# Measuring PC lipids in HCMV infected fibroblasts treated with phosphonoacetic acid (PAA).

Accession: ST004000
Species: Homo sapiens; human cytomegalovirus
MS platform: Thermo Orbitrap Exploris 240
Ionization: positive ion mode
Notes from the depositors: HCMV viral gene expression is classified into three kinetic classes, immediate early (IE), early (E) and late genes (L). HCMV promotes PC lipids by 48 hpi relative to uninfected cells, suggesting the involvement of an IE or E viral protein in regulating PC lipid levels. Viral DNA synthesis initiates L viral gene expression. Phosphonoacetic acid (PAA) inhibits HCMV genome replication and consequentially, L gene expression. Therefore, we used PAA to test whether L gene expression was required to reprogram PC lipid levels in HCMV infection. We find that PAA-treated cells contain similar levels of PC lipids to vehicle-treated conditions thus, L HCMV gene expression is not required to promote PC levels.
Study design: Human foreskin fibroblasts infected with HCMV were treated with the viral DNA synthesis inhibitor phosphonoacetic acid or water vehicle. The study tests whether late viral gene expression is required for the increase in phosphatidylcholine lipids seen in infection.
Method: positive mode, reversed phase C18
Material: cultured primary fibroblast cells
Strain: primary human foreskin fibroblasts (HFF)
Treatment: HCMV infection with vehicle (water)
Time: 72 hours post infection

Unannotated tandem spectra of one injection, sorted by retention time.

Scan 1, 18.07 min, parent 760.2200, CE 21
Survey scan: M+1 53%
106.0035 611
146.9045 548
184.0734 779
202.0899 999
262.7626 549
299.0623 796
353.7145 527
372.2011 524
435.9563 566
482.0809 692
563.0068 587

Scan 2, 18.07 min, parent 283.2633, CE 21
250.9985 58
283.2631 999

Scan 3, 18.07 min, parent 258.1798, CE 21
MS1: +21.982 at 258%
61.8914 27
64.0690 33
75.9905 33
140.8562 28
145.9694 27
161.9793 34
196.0044 86
225.1833 31
237.0077 30
258.1787 999

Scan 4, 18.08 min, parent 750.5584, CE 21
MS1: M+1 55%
88.1120 999
203.0854 21
750.5582 535

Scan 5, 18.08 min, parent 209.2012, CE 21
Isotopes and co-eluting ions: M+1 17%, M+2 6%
149.0233 41
167.0338 8
209.2010 999

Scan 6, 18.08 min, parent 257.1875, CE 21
53.8954 9
62.0044 10
144.8322 8
148.0113 9
184.0529 9
195.0124 36
196.0050 19
202.0900 13
204.9375 9
257.1873 999

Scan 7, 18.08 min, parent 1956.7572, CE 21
342.1981 863
386.4565 964
556.9700 908
639.6255 904
862.8235 999

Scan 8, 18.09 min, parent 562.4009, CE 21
67.9249 179
88.1121 999
99.0769 164
213.0978 189
325.2801 188
421.2397 164
428.3353 166
562.4016 279

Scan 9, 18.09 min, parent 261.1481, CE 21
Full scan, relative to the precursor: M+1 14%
87.0679 859
99.9659 999
121.9076 938

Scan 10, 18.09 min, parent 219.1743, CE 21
51.0597 19
72.9398 31
74.0864 21
145.8920 24
209.7948 22
219.1743 999

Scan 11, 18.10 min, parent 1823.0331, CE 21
153.8616 868
159.2731 977
173.3810 885
222.3558 999
591.8069 866
651.5190 830
713.4022 876
948.6368 891

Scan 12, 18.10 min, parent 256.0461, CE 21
88.0757 74
125.1073 88
157.0793 92
194.0093 563
256.0459 999

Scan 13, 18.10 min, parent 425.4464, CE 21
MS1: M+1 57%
98.0244 751
120.8584 724
128.0851 808
155.0696 809
256.2021 999
420.0052 790

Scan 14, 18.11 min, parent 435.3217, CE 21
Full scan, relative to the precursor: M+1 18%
59.0654 215
108.9981 238
169.1879 251
240.1605 221
258.7916 217
315.0237 265
435.3255 999

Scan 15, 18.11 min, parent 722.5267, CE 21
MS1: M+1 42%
202.0896 45
287.0195 24
495.2656 56
532.5263 22
536.8165 22
551.3274 186
552.3342 27
607.3912 277
663.4529 328
722.5266 999

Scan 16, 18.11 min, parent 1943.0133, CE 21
178.1823 747
236.8723 753
240.7715 868
303.4830 744
346.3267 775
576.7344 775
902.6987 782
1051.5167 928
1337.2570 999
1559.6168 932
1872.1382 856

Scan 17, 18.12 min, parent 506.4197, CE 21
64.9774 781
102.1281 999
116.1072 797
328.8972 695
455.7661 662

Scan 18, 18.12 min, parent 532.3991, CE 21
73.0363 207
142.1226 999
171.8545 233
180.8337 271
214.9153 242
433.3389 240
472.4126 229

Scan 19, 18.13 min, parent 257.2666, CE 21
120.8848 8
195.0122 26
257.2670 999

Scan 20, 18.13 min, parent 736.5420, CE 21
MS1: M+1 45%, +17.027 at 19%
165.1092 26
202.0898 50
409.7082 32
495.2667 78
544.1473 35
551.3290 101
607.3903 123
663.4542 162
736.5422 999

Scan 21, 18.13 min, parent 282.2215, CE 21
99.8972 39
199.9089 40
219.8001 38
222.1535 42
253.0701 45
282.2218 999

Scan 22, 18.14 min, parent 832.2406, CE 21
170.1904 117
221.0847 122
239.0947 83
281.0516 125
299.0618 127
355.0703 520
394.0033 65
411.2441 57
415.0363 62
613.5690 61
832.2379 999

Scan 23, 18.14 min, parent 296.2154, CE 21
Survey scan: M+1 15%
125.1073 202
207.1856 432
296.2155 999

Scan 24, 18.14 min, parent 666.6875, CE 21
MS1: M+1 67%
74.0966 66
102.1277 999
565.5649 128
625.1140 51
666.6862 195

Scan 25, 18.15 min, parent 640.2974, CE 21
102.1277 999
181.1045 144
293.8628 147
331.3063 138
538.5377 173
566.5657 180

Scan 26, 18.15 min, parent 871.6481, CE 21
190.9279 118
209.2016 999
248.8674 135
324.7408 112
399.8789 131

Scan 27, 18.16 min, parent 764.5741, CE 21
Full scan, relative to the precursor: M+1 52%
102.1276 999
764.5739 363

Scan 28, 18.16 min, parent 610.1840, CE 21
74.0964 118
103.0512 97
165.0112 90
178.7834 85
250.8099 100
355.0698 670
434.1383 96
480.0668 108
537.5344 175
610.1851 999

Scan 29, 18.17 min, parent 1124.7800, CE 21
127.9239 803
133.8620 791
241.1152 937
345.9213 826
347.8456 762
485.4401 999

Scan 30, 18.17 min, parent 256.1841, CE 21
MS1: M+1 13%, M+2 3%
125.1075 6
194.0093 43
256.1840 999

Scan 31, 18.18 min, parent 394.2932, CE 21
50.9504 258
55.9577 277
65.0450 244
97.0174 314
149.0232 380
150.0266 307
174.0767 237
188.9787 257
189.9102 254
209.1174 999
394.2978 391

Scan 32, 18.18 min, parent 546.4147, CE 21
156.1382 999
195.9292 418
197.0719 482

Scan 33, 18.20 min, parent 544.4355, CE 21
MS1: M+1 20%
66.0260 505
91.9968 424
113.8669 507
202.0898 999
227.0832 741
296.9661 494
323.0218 496
369.0982 500
370.7653 441
465.1007 461
466.5661 535
489.5854 453

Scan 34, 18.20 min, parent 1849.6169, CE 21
173.2482 776
176.9946 730
243.8846 836
247.6608 754
359.5982 795
444.1858 843
451.7567 910
1634.8168 838
1696.0699 999

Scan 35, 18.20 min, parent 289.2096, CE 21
64.9573 94
78.0040 102
88.1121 999
151.8368 106
181.1884 90

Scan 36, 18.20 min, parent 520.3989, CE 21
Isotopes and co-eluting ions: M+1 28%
69.9721 712
102.1277 999
121.9281 739
131.0117 670
140.1812 713
151.0134 687
364.9561 962
463.5390 762

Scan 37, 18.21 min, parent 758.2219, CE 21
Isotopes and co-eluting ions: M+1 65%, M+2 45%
149.0448 78
167.0556 29
221.0844 98
225.0420 40
239.0951 50
281.0512 128
299.0616 297
326.8942 28
340.1243 29
341.0182 106
355.0702 129
359.0278 130
415.0354 155
429.0878 107
503.1079 70
506.6126 31
737.4919 28
758.2213 999

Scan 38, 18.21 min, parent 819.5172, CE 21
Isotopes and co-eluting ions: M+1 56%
96.9472 600
156.1750 999
251.7179 597
277.8342 593
347.9466 565
454.9154 778
460.6754 599
529.3340 613
746.4684 654

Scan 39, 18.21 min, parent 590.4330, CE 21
70.2309 149
70.3903 124
102.1276 999
106.5207 149
250.4689 147
275.0034 154
319.5374 142
590.4274 448

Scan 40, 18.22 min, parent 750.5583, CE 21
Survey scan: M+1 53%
88.1120 999
750.5583 583

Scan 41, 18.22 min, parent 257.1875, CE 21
107.8640 8
116.9036 9
195.0126 27
222.1375 9
257.1876 999

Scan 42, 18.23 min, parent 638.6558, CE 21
102.1276 999
103.1310 254
199.0983 133
505.6693 152

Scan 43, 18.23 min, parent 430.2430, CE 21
60.0809 361
63.0360 84
64.9775 230
74.9459 98
81.9135 97
141.9939 102
158.9641 999
283.0013 94
318.9247 96
359.3601 95
360.0295 116
360.3724 88
413.8175 102
430.2424 950

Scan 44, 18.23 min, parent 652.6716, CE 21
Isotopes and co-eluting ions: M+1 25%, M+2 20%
88.1120 999
89.1157 264
145.0113 174
148.8770 194
162.0878 180
233.0517 190
264.0435 184
265.9175 188
290.7718 192
360.2748 206
498.9048 167
592.0069 179
592.5153 180

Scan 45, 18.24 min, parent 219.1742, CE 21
132.0248 23
164.0887 23
177.0909 34
196.0889 21
211.1228 24
219.1743 999

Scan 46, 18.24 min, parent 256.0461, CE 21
125.1074 78
174.1059 74
194.0092 590
256.0461 999

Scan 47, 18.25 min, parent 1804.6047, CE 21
229.9338 874
332.6321 691
504.5794 688
546.6670 784
572.0912 825
703.6051 728
833.6440 749
1349.2728 999
1501.4270 807

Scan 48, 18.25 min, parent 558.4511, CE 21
67.7940 518
68.2992 505
82.4512 566
94.4448 582
117.3505 545
123.7235 498
234.4978 581
247.7054 500
264.0370 581
303.4005 517
332.5813 486
397.3306 999
556.0147 669

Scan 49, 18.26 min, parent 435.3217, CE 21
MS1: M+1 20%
57.0102 237
134.8359 255
208.2349 269
244.1782 258
274.0562 283
384.8372 282
435.3252 999

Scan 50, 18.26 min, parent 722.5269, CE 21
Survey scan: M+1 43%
104.9002 28
137.9913 26
143.9032 28
152.1131 28
176.9687 27
220.9073 27
245.1437 27
495.2660 121
531.8919 25
551.3279 241
564.2908 30
607.3912 328
663.4550 325
714.0181 27
722.5272 999

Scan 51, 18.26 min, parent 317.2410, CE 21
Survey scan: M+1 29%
52.9420 87
55.0468 83
102.1276 999
202.0900 152
274.3341 80

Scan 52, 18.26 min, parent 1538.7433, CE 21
280.4884 941
311.5294 893
315.7719 831
371.6595 980
520.8594 995
629.2349 981
980.9393 947
996.4710 999

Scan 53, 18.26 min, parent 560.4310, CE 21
78.9230 366
103.0825 309
126.0382 319
170.1542 999
400.7133 346
452.4448 399

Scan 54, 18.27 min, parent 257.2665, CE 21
82.9328 9
114.9495 9
130.9821 12
142.0080 10
194.0095 11
195.0123 28
196.0054 21
223.7387 11
257.2669 999

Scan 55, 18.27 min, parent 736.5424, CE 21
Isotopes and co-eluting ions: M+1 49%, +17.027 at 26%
118.0486 24
156.9780 27
157.1041 26
180.7934 34
182.8783 27
495.2651 40
551.3279 92
607.3891 110
663.4523 123
736.5425 999

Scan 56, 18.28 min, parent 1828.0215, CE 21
175.0624 737
229.2959 738
242.0762 688
289.3936 815
295.3346 664
725.7662 737
1025.9633 746
1561.0635 846
1760.4724 999

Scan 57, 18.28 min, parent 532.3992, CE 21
56.8998 215
59.0541 267
73.9540 230
74.9299 292
96.1110 276
124.8851 229
142.1226 999
461.7350 255

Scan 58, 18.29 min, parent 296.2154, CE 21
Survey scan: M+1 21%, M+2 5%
125.1073 222
207.1855 432
296.2154 999

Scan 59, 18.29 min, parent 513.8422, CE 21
93.0164 523
360.8296 630
408.7879 999
511.1904 631

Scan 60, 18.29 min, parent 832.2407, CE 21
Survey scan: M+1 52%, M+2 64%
221.0844 157
239.0949 67
281.0513 114
299.0602 130
355.0696 591
359.0277 116
429.0902 81
533.7814 64
556.0971 65
630.3235 64
754.4047 70
832.2394 999

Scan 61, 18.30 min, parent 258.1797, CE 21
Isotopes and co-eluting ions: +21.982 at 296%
53.9556 35
162.0842 35
196.0054 116
203.0853 183
258.1786 999

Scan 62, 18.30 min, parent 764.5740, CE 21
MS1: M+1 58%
102.1276 999
764.5740 360

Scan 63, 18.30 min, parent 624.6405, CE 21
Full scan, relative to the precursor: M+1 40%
73.8808 73
88.1121 999
102.9320 72
167.9040 76
221.0842 103
221.2095 61
239.0948 97
248.1618 61
276.7943 64
532.2388 65
537.5358 74
565.5646 236
624.6332 637
